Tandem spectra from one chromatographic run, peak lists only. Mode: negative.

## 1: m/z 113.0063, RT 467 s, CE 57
MZ | relative abundance
67.2087 | 438
73.1351 | 406
73.6414 | 490
84.9905 | 1000
85.0753 | 479
93.0998 | 415

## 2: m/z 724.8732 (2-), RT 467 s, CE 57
MZ | relative abundance
112.9856 | 1000
180.9731 | 140
248.9606 | 478
316.9477 | 709
384.9352 | 356
452.9228 | 151
520.9117 | 61
588.9024 | 29

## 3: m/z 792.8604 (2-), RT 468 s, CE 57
MZ | relative abundance
112.9855 | 1000
180.9728 | 106
248.9607 | 330
302.7020 | 22
316.9478 | 427
384.9351 | 354
452.9234 | 183
520.9106 | 79
588.8950 | 52

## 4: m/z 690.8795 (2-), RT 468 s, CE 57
MZ | relative abundance
98.4274 | 21
104.3509 | 26
112.9855 | 1000
118.4370 | 22
118.5465 | 24
121.4010 | 28
122.1336 | 25
149.1109 | 22
180.9729 | 142
248.9604 | 331
316.9474 | 271
384.9349 | 193
452.9238 | 110
520.9121 | 110
574.2252 | 23
588.8999 | 45
768.2482 | 28
798.8795 | 29

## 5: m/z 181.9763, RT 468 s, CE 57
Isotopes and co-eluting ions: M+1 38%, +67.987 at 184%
MZ | relative abundance
71.0141 | 141
72.0173 | 90
90.0275 | 92
112.9855 | 491
113.9890 | 1000

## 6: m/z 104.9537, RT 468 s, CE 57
MZ | relative abundance
103.3927 | 1000

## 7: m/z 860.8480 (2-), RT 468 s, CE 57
MZ | relative abundance
132.7377 | 27
180.9729 | 360
225.6749 | 28
225.7124 | 28
248.9603 | 612
316.9477 | 1000
384.9351 | 745
434.3061 | 30
452.9230 | 637
520.9107 | 393
588.8978 | 203
592.0804 | 34
656.8853 | 121
724.8731 | 74
792.8637 | 61
848.4531 | 28

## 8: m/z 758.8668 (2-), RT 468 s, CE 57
MZ | relative abundance
109.3921 | 25
112.9856 | 1000
123.0310 | 26
180.9730 | 157
204.9675 | 30
244.2727 | 30
248.9603 | 371
259.9359 | 28
261.5302 | 28
316.9482 | 205
384.9363 | 215
452.9229 | 144
460.5575 | 35
520.9130 | 163
588.8930 | 115
656.8873 | 62
1384.6128 | 37

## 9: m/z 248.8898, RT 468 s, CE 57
MZ | relative abundance
112.9856 | 1000
180.9726 | 24

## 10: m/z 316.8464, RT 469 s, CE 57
MZ | relative abundance
112.9856 | 1000
180.9730 | 110

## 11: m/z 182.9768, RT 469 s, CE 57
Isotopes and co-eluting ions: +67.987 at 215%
MZ | relative abundance
58.4645 | 285
62.1130 | 295
64.8388 | 278
90.7312 | 355
112.9855 | 514
114.9902 | 1000

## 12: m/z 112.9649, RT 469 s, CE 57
MZ | relative abundance
51.8054 | 507
58.5474 | 467
65.5503 | 485
84.9907 | 1000
85.1992 | 475
88.7645 | 477
93.5821 | 572

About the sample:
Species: Homo sapiens
MS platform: Thermo Q Exactive HF hybrid Orbitrap
Study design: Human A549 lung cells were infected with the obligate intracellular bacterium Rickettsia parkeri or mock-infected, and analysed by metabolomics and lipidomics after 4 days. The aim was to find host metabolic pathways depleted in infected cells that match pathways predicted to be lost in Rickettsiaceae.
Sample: time: 4 days; treatment: mock infection (DMEM only); material: A549 cells; strain: A549; genotype: Human
Dataset: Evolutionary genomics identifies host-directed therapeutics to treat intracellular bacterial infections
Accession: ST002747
